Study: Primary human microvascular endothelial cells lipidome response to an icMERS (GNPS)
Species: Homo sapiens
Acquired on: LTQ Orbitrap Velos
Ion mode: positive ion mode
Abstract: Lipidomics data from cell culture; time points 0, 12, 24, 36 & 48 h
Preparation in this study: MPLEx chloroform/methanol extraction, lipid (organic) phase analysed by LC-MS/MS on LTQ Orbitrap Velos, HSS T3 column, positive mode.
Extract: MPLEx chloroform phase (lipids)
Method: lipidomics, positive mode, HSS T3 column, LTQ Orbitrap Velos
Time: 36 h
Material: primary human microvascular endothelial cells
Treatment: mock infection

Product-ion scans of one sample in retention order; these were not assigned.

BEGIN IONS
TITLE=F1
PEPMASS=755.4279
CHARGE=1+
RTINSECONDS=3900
339.981 23
341.003 12
342.076 21
361.362 39
379.389 100
380.369 52
381.376 81
698.587 8
699.663 7
736.373 8
737.605 30
738.390 84
END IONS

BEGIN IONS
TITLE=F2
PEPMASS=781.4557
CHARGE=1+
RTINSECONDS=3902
392.293 9
393.336 6
639.667 49
640.676 100
724.721 4
763.729 16
764.524 7
END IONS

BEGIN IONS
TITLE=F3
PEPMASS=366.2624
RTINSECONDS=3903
123.061 8
137.050 7
254.292 15
255.166 9
268.306 14
279.242 26
296.276 14
308.065 12
310.674 18
311.331 16
321.341 11
322.361 34
348.154 54
349.372 100
END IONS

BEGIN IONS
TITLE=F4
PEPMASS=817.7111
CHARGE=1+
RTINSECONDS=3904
184.017 100
185.023 11
632.611 10
799.698 19
END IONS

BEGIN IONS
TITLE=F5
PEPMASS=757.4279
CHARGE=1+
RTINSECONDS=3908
342.034 21
343.068 10
364.432 9
379.385 29
380.426 50
381.466 92
616.816 6
697.783 6
721.765 6
738.789 18
740.243 100
END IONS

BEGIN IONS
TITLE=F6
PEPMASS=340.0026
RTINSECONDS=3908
91.008 1
104.016 2
121.019 1
124.022 1
130.991 14
168.988 1
196.983 5
216.989 1
218.985 4
263.011 2
276.042 22
340.004 100
END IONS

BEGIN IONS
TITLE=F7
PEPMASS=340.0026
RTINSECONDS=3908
104.041 16
131.050 4
197.084 6
218.973 18
263.039 21
276.012 100
322.322 14
323.258 6
END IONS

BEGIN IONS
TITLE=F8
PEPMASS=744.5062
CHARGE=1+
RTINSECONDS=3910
184.089 15
603.566 100
684.823 4
686.788 6
708.755 5
725.740 11
726.779 67
727.728 5
END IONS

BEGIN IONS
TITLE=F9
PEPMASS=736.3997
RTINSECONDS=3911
184.073 100
185.076 26
186.077 10
255.156 10
END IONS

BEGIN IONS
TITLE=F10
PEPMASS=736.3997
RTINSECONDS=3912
184.076 56
185.042 20
255.204 20
551.618 21
661.764 11
673.757 10
675.800 12
678.863 10
679.652 10
680.722 12
701.654 61
717.749 52
718.785 100
719.621 56
END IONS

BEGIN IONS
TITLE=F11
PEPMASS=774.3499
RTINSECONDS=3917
184.049 43
390.373 8
392.345 4
461.459 4
632.648 8
633.686 100
713.811 7
755.794 32
756.760 19
END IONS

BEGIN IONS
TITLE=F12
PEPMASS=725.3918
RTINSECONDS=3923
333.376 21
340.028 21
351.315 75
364.238 14
365.265 11
459.302 5
513.363 5
515.372 6
539.396 6
651.619 6
669.534 100
706.903 15
707.784 72
708.477 35
END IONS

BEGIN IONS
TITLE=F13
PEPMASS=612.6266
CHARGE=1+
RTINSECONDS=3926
262.223 100
263.015 5
264.293 7
354.904 4
357.181 7
368.405 8
529.604 4
547.594 6
559.659 4
577.588 6
594.498 27
595.546 10
END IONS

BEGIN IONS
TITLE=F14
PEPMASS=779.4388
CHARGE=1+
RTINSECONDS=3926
339.961 13
371.044 10
373.144 5
405.409 11
580.272 5
594.250 6
608.259 6
622.243 5
636.319 5
650.216 6
654.722 6
744.673 7
760.922 7
762.377 100
END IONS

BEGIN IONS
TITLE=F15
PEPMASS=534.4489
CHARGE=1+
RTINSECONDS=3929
123.149 6
155.160 10
282.336 5
392.450 8
448.522 8
476.543 14
478.469 10
492.570 6
498.729 11
504.584 5
515.604 9
516.575 100
517.557 18
END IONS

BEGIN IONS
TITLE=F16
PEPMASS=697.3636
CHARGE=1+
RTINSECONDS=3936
305.149 18
323.377 80
339.989 28
355.263 21
356.379 100
357.376 30
413.372 15
427.257 12
639.648 16
640.738 35
641.547 65
678.683 46
679.676 98
680.429 62
END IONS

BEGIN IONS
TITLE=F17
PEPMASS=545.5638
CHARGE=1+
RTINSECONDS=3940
121.084 4
123.082 7
149.107 6
167.132 15
191.202 16
233.193 9
487.589 9
489.525 4
527.591 100
528.509 17
END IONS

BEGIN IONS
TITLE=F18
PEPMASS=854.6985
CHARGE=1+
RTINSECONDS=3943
184.037 100
713.656 96
836.815 10
END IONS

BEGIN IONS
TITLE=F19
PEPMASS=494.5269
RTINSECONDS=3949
439.246 63
476.382 100
END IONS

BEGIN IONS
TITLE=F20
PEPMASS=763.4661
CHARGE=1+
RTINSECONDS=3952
184.089 38
322.065 16
389.477 29
407.382 83
578.611 21
621.828 23
622.788 100
702.761 8
703.739 5
727.824 7
728.845 7
744.762 23
745.807 26
746.551 32
END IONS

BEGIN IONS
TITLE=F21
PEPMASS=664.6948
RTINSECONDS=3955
309.278 46
337.309 53
440.206 5
495.264 22
496.268 56
551.326 24
552.330 100
607.390 7
608.393 74
646.689 14
647.545 8
END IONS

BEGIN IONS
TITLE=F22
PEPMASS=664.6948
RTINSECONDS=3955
309.285 10
337.337 13
552.375 13
607.415 13
608.452 100
629.638 6
646.723 35
647.685 12
END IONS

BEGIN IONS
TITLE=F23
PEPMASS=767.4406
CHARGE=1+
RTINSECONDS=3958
340.059 17
375.407 36
393.367 100
626.665 5
647.779 4
669.681 4
711.640 21
748.963 11
749.772 26
750.460 33
END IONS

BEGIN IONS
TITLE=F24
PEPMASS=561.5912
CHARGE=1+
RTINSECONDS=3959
123.107 6
151.125 6
193.239 4
309.283 4
393.311 7
435.423 6
449.352 5
477.571 8
503.527 9
505.479 5
519.474 7
525.551 9
543.553 100
544.599 5
END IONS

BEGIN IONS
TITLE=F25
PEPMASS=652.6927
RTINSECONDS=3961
589.615 5
616.794 8
617.791 5
634.794 100
635.787 48
END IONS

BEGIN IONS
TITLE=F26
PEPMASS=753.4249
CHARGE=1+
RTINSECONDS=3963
339.984 21
361.370 34
379.398 100
696.665 6
697.695 9
734.683 6
735.879 23
736.504 32
END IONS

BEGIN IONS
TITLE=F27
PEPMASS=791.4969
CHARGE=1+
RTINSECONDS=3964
322.015 25
323.014 5
417.446 19
418.448 50
435.436 39
436.427 100
493.482 4
606.619 6
607.597 30
651.630 7
773.589 5
774.697 16
775.504 27
END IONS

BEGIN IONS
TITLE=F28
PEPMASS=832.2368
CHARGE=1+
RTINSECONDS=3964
149.044 18
184.073 100
185.076 15
221.084 31
225.042 10
239.094 8
281.050 30
285.009 11
299.061 20
341.017 17
355.069 65
359.027 11
400.984 7
415.036 15
END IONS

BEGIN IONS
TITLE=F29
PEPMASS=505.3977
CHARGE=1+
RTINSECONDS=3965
109.090 9
123.084 15
139.098 6
165.214 12
193.201 14
295.134 9
309.315 11
323.380 7
361.361 8
393.480 15
435.523 10
449.439 13
487.547 100
488.489 12
END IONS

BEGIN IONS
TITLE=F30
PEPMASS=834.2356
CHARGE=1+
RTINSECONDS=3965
149.044 57
184.073 54
221.084 69
225.042 24
239.094 21
281.050 67
282.051 27
283.047 24
285.009 26
299.061 41
341.016 27
355.069 100
356.069 52
357.066 69
END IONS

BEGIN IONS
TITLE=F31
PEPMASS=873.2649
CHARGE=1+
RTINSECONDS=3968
184.073 100
185.076 13
186.077 5
END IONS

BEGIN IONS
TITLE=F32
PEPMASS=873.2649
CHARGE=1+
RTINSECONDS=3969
184.086 16
309.317 8
599.615 24
687.720 59
688.724 100
784.914 7
786.012 7
812.697 17
813.847 30
814.857 13
817.265 7
829.801 8
854.971 63
855.939 49
END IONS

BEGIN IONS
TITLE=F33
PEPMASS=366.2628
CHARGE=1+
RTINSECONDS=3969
88.070 12
111.138 7
162.984 6
219.183 8
253.188 7
255.193 10
278.308 9
305.772 8
311.268 26
320.381 13
330.738 10
339.288 8
348.307 100
349.267 59
END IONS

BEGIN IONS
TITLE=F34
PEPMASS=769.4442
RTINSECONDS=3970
184.094 15
375.452 18
376.433 13
393.447 50
468.437 13
496.526 13
628.509 57
709.686 11
711.747 21
712.906 12
713.692 22
750.912 18
751.757 100
752.506 34
END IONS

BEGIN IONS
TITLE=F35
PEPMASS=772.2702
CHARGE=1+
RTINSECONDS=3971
147.065 14
149.044 40
167.055 4
184.073 12
207.032 22
221.084 100
225.042 53
239.094 30
281.050 39
295.102 27
299.061 24
355.069 12
369.120 11
END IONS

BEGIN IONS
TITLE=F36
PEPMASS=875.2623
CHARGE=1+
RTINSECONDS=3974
97.936 4
109.101 4
184.073 100
326.725 4
366.236 5
392.120 4
480.743 5
494.382 6
515.994 5
598.053 4
END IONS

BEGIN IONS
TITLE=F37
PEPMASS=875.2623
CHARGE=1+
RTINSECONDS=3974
184.114 30
601.542 64
689.771 13
690.784 64
788.890 14
814.902 30
815.797 45
816.895 19
819.692 16
839.928 19
840.921 12
856.882 72
857.868 100
858.866 23
END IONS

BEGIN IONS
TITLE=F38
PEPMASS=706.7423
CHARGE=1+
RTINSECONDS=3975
184.066 19
579.365 14
580.392 66
581.412 15
643.724 6
648.733 20
649.726 6
650.633 6
651.550 5
659.723 9
671.665 13
688.758 44
689.703 92
706.736 100
END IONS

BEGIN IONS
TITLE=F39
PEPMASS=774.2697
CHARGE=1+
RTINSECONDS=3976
147.065 15
149.044 46
184.073 27
207.032 21
221.084 100
222.084 22
223.080 25
225.042 50
227.038 12
239.094 29
281.050 31
283.047 13
295.102 19
299.061 20
END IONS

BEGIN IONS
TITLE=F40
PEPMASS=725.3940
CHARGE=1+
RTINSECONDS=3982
333.359 23
339.991 17
351.368 100
364.323 14
365.383 11
594.701 12
627.718 6
667.775 8
668.648 7
669.610 40
697.788 7
706.747 16
707.745 53
708.431 48
END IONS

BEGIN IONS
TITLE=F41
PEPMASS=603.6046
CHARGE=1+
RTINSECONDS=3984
95.085 67
97.101 51
109.101 93
111.116 45
113.059 21
121.101 25
123.117 90
135.117 21
137.132 76
149.132 19
165.163 29
179.179 24
183.138 29
603.596 100
END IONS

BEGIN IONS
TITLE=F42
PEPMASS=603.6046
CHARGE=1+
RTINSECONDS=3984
351.344 7
379.392 8
393.400 9
407.447 9
421.425 11
435.441 12
449.475 11
463.500 10
477.522 12
491.493 10
505.537 9
519.561 13
567.629 11
585.636 100
END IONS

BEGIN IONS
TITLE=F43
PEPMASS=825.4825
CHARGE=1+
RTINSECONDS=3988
184.073 100
185.076 11
587.289 8
643.354 8
657.367 7
713.430 63
769.492 52
END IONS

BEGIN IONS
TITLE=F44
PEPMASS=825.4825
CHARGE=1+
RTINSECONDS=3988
184.007 4
451.480 65
699.419 7
713.451 5
769.512 55
807.016 7
808.359 100
END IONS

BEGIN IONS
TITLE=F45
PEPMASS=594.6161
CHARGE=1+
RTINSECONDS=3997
239.245 43
267.280 92
272.287 6
295.303 100
300.308 14
323.357 56
328.376 19
356.404 13
559.628 7
576.653 20
577.581 39
END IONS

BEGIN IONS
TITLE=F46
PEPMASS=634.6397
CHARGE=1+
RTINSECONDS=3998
252.268 10
253.272 12
264.268 72
265.271 100
266.274 34
268.299 5
282.278 15
283.282 22
284.285 8
616.632 9
END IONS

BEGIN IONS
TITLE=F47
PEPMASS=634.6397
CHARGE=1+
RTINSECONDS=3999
264.321 34
265.295 41
266.283 15
283.298 4
604.720 15
616.005 23
616.698 100
617.304 5
END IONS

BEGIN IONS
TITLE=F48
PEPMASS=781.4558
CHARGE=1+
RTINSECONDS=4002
340.006 17
389.454 45
407.426 100
725.597 7
763.008 5
763.876 10
764.519 24
END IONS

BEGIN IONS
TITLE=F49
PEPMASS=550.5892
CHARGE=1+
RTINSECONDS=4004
95.085 1
97.101 2
111.116 1
123.117 1
267.268 8
282.315 2
284.294 5
294.315 14
296.330 15
298.310 2
300.325 16
322.346 1
532.582 9
550.585 100
END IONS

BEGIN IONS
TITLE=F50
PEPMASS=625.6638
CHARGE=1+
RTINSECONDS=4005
97.101 3
111.116 2
268.271 3
300.325 36
301.329 8
324.334 3
325.337 2
328.356 2
352.393 2
356.388 42
357.391 11
606.653 4
607.656 2
625.666 100
END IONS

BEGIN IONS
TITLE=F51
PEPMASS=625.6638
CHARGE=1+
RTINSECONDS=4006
268.323 5
300.355 69
301.312 16
324.382 6
356.416 100
357.389 32
606.669 12
607.678 9
END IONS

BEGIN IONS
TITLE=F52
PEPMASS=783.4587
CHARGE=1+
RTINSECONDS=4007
339.957 18
340.992 9
342.074 12
389.389 39
390.427 25
391.441 34
407.373 100
408.430 60
409.389 88
764.928 14
765.802 25
766.459 48
END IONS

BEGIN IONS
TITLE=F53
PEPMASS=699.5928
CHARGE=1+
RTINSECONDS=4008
269.261 6
357.305 52
375.268 16
429.327 100
681.030 5
681.669 50
END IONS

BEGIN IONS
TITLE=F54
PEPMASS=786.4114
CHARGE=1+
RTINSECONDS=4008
184.073 100
313.273 15
395.350 11
786.412 15
END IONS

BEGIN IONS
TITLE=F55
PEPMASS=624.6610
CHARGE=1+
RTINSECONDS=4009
267.264 18
268.287 17
300.350 63
301.343 5
323.372 19
324.365 24
325.309 4
328.385 5
356.410 100
357.394 9
605.692 6
606.700 17
607.682 5
END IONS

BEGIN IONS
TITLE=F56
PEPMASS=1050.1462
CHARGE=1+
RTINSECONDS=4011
524.575 46
525.578 100
526.581 61
527.585 7
END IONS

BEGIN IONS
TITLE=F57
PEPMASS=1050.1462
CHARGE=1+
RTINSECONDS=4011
524.891 66
525.582 100
526.365 35
END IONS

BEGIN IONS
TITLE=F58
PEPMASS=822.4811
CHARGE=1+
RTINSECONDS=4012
184.051 100
467.458 55
495.480 77
521.431 51
523.464 25
549.491 82
577.549 51
605.580 96
633.668 25
637.660 30
681.647 23
766.831 13
804.888 69
805.781 35
END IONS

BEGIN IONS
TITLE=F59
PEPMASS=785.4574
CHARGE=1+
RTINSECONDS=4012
184.185 8
341.968 13
389.454 7
390.429 22
392.426 7
407.415 25
410.452 15
683.790 6
711.915 6
726.860 7
727.831 15
749.823 6
767.035 25
768.054 100
END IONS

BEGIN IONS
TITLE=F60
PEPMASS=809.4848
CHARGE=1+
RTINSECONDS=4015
184.059 49
419.348 34
475.299 25
524.673 17
667.751 55
668.683 50
697.661 15
749.834 13
752.782 31
753.643 100
773.932 13
790.843 37
791.782 90
792.567 47
END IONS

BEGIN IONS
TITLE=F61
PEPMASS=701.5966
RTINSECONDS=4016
269.242 5
357.252 20
358.291 30
359.276 32
375.267 7
376.255 9
377.268 10
429.327 28
430.293 56
431.287 70
643.750 5
681.925 5
682.715 28
683.647 100
END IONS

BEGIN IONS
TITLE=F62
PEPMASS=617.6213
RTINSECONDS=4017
95.085 22
97.101 18
109.101 32
111.116 15
113.059 26
123.116 37
125.132 12
137.132 28
151.148 25
155.106 21
165.163 13
197.153 13
599.612 21
617.627 100
END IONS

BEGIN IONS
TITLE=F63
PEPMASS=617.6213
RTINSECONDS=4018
281.231 11
309.269 12
323.282 12
337.314 11
351.323 12
365.380 11
379.343 10
393.392 10
407.411 10
449.481 11
477.488 10
561.618 10
581.628 10
599.692 100
END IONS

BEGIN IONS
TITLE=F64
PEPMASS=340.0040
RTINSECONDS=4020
95.111 5
104.045 17
131.062 6
207.242 4
218.965 19
230.271 7
262.987 22
266.295 8
276.024 92
284.260 11
298.199 6
303.290 6
304.310 10
322.349 100
END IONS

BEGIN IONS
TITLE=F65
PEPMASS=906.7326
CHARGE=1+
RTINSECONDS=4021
184.103 100
577.551 6
615.586 4
620.591 10
723.745 4
765.837 7
846.664 4
853.878 5
855.805 11
871.820 10
888.010 6
888.900 12
889.883 4
END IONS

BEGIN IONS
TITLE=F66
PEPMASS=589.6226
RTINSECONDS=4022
151.164 9
179.226 5
193.147 8
268.283 8
269.327 6
505.496 4
551.705 8
553.632 7
571.594 100
572.567 19
END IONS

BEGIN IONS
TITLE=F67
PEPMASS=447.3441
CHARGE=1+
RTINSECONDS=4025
85.107 22
99.092 21
141.100 87
149.120 7
287.971 5
289.121 100
307.195 31
END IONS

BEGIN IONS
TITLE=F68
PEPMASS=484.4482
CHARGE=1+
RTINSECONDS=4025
427.396 100
428.417 55
END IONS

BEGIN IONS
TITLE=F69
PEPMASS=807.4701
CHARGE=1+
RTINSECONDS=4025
184.073 100
185.076 25
186.077 11
340.004 13
371.046 6
END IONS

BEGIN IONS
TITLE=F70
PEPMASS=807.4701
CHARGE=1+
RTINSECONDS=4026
184.029 29
185.046 9
339.973 17
371.089 11
433.449 12
594.220 5
608.210 6
622.327 7
636.460 6
650.275 7
664.263 5
751.545 10
788.932 10
790.394 100
END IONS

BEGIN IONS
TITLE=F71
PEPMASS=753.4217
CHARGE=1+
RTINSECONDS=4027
340.009 24
361.376 40
364.370 8
379.378 100
390.432 4
392.282 14
393.385 13
695.738 6
696.673 35
697.636 28
734.913 23
735.892 66
736.565 31
END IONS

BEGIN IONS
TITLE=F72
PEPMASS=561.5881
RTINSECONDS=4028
123.097 6
137.109 5
151.105 6
165.188 8
309.358 5
379.448 5
393.417 7
449.430 4
477.532 8
503.595 52
505.583 6
525.582 8
543.594 100
544.539 13
END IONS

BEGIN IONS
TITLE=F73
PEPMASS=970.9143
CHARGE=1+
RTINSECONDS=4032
439.412 18
465.408 20
467.402 28
493.460 19
509.477 17
547.603 28
575.710 38
613.730 23
825.860 14
911.223 26
911.904 16
912.884 37
934.993 16
953.006 100
END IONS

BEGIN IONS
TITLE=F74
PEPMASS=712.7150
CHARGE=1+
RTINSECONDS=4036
412.405 8
413.469 7
467.475 6
551.594 7
579.691 5
600.619 7
611.754 7
629.706 5
655.628 8
656.603 100
657.579 6
677.734 5
694.727 25
695.686 11
END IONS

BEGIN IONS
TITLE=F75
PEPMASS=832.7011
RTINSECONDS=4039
184.010 100
185.024 25
186.100 9
524.614 11
647.607 4
691.669 20
814.874 17
815.831 7
END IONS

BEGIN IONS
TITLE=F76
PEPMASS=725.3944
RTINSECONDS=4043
333.405 22
340.013 24
351.332 100
364.286 18
365.274 13
524.707 9
613.559 8
627.647 12
667.678 10
669.622 68
690.721 6
706.833 29
707.764 76
708.552 61
END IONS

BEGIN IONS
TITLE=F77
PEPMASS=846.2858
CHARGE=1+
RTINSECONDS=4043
124.999 6
147.065 9
149.045 25
184.073 100
185.077 4
207.032 15
221.084 50
225.043 35
239.094 15
281.050 22
299.061 14
END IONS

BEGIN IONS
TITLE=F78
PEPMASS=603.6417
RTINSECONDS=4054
151.155 5
165.163 5
247.281 6
265.273 22
321.340 8
519.688 5
529.470 8
545.652 7
547.598 6
561.643 6
567.686 10
584.685 7
585.685 100
586.709 5
END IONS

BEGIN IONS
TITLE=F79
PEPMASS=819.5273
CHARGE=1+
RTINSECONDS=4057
321.975 15
445.448 50
463.418 100
634.599 4
802.281 21
END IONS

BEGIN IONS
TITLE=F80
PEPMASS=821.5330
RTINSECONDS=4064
184.175 6
322.061 17
323.049 7
324.103 13
445.515 67
446.673 32
463.481 100
464.542 58
465.529 94
636.697 6
765.826 13
803.075 15
803.898 52
804.596 44
END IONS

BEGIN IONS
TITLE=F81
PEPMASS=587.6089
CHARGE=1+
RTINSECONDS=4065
123.132 5
149.143 4
167.124 11
177.165 4
191.179 11
233.261 4
529.593 9
531.503 7
551.648 9
569.628 100
END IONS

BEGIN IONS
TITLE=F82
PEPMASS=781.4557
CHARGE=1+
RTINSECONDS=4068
340.002 15
389.425 35
392.330 6
407.431 100
725.742 22
762.763 12
763.789 30
764.516 26
END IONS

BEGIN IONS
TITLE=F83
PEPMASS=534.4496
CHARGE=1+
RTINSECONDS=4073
308.330 100
END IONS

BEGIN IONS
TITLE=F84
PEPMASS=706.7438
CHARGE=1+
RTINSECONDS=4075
184.021 25
594.497 4
643.785 5
646.811 6
648.710 11
661.727 6
670.728 7
671.659 6
688.721 100
689.711 62
706.746 92
END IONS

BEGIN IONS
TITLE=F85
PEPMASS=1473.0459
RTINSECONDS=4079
853.973 44
862.717 38
871.510 100
872.473 72
873.735 73
874.687 38
880.641 37
881.555 41
897.510 42
898.476 88
899.708 60
1063.307 39
1413.249 39
1455.697 39
END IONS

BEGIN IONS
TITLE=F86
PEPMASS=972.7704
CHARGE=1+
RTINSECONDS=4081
353.189 12
355.234 14
383.205 21
399.244 10
437.342 13
439.392 43
465.430 11
467.384 100
483.388 26
609.503 22
770.666 12
796.675 13
814.764 17
830.698 13
END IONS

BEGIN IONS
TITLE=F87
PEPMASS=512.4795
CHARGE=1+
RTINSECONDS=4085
456.441 100
END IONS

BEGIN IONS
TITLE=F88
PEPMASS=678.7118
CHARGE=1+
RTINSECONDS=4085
352.393 3
353.397 1
356.389 1
366.373 3
367.376 1
368.388 1
660.701 2
661.704 1
662.717 1
678.711 100
END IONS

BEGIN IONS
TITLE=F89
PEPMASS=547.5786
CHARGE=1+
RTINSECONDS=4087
123.078 8
151.135 15
193.209 11
265.291 7
296.347 7
309.356 7
337.381 9
351.385 8
393.330 8
421.419 11
435.431 10
463.519 11
529.575 100
530.630 58
END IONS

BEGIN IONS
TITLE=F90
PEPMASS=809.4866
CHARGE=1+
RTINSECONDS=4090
340.016 15
417.438 50
435.451 100
791.927 12
792.529 16
END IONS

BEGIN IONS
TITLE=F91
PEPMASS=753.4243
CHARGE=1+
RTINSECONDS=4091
585.440 9
641.503 100
696.552 5
697.563 48
END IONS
